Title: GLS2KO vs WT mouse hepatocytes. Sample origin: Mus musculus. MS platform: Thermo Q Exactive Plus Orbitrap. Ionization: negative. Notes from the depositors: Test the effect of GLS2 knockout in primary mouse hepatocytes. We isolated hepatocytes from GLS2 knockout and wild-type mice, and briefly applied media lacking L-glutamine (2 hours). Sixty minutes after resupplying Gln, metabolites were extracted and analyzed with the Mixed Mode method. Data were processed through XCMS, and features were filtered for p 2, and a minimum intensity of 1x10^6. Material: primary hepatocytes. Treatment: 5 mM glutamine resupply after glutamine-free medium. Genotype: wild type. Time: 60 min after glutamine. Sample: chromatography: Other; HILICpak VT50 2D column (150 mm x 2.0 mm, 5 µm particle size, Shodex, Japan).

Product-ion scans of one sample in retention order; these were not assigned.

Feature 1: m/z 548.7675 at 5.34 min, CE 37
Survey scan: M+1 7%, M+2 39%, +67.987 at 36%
msms = [(126.9053, 10), (128.9599, 999), (212.9221, 79), (296.8828, 73)]

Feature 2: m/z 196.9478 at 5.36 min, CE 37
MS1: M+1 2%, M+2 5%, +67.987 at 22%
msms = [(60.3083, 27), (79.2213, 26), (81.3387, 27), (112.9860, 999), (120.1718, 27), (187.1836, 26)]

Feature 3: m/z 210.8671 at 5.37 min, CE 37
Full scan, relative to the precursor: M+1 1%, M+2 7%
msms = [(70.7595, 94), (126.9054, 999)]

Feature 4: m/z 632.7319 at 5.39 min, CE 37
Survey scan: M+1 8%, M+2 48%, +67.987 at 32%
msms = [(59.9417, 11), (85.0606, 12), (99.9976, 11), (126.9053, 21), (128.9599, 999), (212.9222, 71), (222.2535, 15), (296.8836, 95)]

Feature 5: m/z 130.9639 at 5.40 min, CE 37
msms = [(71.9851, 999), (71.9882, 976), (83.9823, 794), (117.0814, 749)]

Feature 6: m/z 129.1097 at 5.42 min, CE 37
msms = [(60.4374, 894), (68.3659, 999), (73.0911, 871), (80.8820, 908), (81.8874, 996), (105.3349, 932)]

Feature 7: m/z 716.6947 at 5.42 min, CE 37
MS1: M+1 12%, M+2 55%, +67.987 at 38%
msms = [(83.0431, 11), (126.9054, 17), (128.9600, 999), (177.0473, 12), (212.9220, 71), (289.7054, 11), (296.8840, 194), (333.8807, 13), (380.8466, 48), (403.8324, 11)]

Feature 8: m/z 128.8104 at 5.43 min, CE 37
msms = [(53.6171, 923), (56.8703, 887), (67.4396, 999), (74.4901, 869), (115.9224, 886)]

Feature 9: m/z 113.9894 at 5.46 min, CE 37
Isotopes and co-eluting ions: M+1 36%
msms = [(71.4318, 999), (72.7566, 232), (74.3699, 235), (91.9168, 235)]

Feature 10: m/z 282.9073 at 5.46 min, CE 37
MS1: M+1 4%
msms = [(65.6874, 81), (78.7327, 78), (112.9861, 999), (160.4666, 73), (186.1590, 99), (192.0645, 97)]

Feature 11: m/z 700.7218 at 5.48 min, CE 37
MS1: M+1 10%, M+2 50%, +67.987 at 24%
msms = [(112.9860, 999), (128.9598, 535), (138.0279, 31), (196.9474, 193), (212.9222, 43), (257.2569, 33), (280.9092, 325), (296.8834, 45), (364.8732, 48)]

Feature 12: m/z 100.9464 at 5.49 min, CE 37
msms = [(51.0322, 43), (68.8301, 36), (90.0267, 44), (95.6508, 40), (95.8499, 38), (97.3822, 153), (100.9465, 999)]

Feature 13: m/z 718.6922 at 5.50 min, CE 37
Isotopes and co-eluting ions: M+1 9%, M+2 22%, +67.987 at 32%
msms = [(101.0349, 19), (128.9600, 999), (130.9579, 142), (141.1125, 20), (212.9234, 23), (296.8840, 149), (298.8828, 84), (467.2064, 24), (550.2321, 22)]

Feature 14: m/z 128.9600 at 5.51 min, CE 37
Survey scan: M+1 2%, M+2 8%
msms = [(65.2981, 137), (65.8396, 119), (70.9635, 999), (71.5283, 124), (94.5209, 115), (101.0146, 129)]

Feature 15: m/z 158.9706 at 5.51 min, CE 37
msms = [(58.4484, 55), (75.0090, 999), (81.3969, 60), (89.7557, 60), (110.1491, 61), (113.1995, 68)]

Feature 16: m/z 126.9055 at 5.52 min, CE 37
msms = [(126.9054, 999)]

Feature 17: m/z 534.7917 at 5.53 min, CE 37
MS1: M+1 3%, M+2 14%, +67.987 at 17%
msms = [(112.9860, 999), (117.0097, 46), (128.9599, 316), (196.9468, 59), (217.0886, 51), (340.1517, 53), (475.1518, 49)]

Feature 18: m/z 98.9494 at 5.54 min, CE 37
msms = [(52.5515, 10), (71.0903, 84), (82.9542, 52), (98.9493, 999)]

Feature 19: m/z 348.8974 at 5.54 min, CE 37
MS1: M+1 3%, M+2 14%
msms = [(65.1968, 78), (67.1400, 77), (68.6803, 94), (70.7537, 700), (97.3888, 188), (100.9478, 83), (112.9860, 999), (151.2546, 87), (156.6159, 95), (301.7978, 93)]

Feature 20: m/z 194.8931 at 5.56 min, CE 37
msms = [(51.2623, 33), (57.7470, 34), (117.6972, 43), (123.2771, 32), (126.9055, 999), (130.2462, 35), (143.7998, 41)]

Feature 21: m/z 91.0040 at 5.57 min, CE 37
msms = [(72.6461, 999)]

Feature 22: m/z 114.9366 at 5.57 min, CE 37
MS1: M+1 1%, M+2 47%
msms = [(55.9204, 39), (81.9729, 34), (114.9367, 999)]

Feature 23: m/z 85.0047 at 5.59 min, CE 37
msms = [(55.9599, 553), (72.6916, 553), (85.0045, 999)]

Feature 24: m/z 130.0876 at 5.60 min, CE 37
msms = [(72.5452, 414), (73.0708, 187), (76.5379, 188), (97.5649, 209), (127.6238, 217), (130.0875, 999)]

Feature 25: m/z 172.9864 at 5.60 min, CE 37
msms = [(89.0247, 999), (96.0695, 15), (97.3822, 50), (120.2677, 19), (124.9555, 16)]

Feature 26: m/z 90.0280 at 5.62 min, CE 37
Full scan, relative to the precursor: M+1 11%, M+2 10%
msms = [(52.0703, 182), (52.7239, 174), (64.4647, 181), (75.2583, 200), (88.0434, 180), (90.0282, 999)]

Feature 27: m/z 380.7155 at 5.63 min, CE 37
msms = [(126.9055, 672), (128.9601, 999), (212.9218, 15), (234.2486, 11), (380.7148, 80)]

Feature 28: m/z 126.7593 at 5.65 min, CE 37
msms = [(126.9055, 999)]

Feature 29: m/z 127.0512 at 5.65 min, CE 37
msms = [(126.9054, 999), (127.0487, 6)]

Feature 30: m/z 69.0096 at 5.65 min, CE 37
msms = [(62.4690, 461), (66.7702, 545), (69.0096, 999)]

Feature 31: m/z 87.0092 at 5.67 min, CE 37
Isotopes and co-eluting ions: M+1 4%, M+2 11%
msms = [(59.1258, 999)]

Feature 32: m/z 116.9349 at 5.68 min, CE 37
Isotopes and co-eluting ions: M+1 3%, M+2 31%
msms = [(73.0298, 131), (116.9351, 999)]

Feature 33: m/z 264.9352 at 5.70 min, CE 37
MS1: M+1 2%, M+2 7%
msms = [(91.9608, 76), (98.9495, 103), (112.9859, 999), (113.9005, 80), (126.9049, 78), (128.9863, 74)]

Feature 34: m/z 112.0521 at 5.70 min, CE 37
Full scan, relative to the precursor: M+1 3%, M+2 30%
msms = [(76.5272, 107), (87.7949, 117), (89.4284, 117), (90.1978, 122), (112.0521, 999)]

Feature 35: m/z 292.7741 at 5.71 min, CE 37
msms = [(72.0050, 27), (126.9055, 999), (274.1783, 34), (292.7738, 283)]

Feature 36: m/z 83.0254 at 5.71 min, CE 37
msms = [(52.7332, 154), (71.4888, 171), (83.0254, 999)]

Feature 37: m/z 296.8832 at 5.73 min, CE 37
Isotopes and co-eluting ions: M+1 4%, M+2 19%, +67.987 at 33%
msms = [(50.4828, 16), (52.4872, 15), (72.3259, 28), (128.9600, 999), (189.2761, 15), (260.3425, 18), (266.0236, 17), (288.9040, 20)]

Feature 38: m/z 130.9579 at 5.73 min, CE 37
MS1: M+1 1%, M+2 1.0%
msms = [(67.5526, 373), (71.4398, 999), (115.3290, 449)]

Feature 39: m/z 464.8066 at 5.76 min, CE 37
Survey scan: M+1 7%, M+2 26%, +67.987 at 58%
msms = [(126.9056, 123), (128.9600, 999), (175.0639, 29), (212.9227, 46), (243.9219, 28)]

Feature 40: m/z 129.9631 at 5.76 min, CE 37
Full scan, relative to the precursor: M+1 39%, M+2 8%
msms = [(50.2147, 161), (64.7912, 179), (67.1368, 213), (71.3370, 999), (78.8275, 171), (105.5276, 228), (116.4013, 223), (126.2210, 233)]
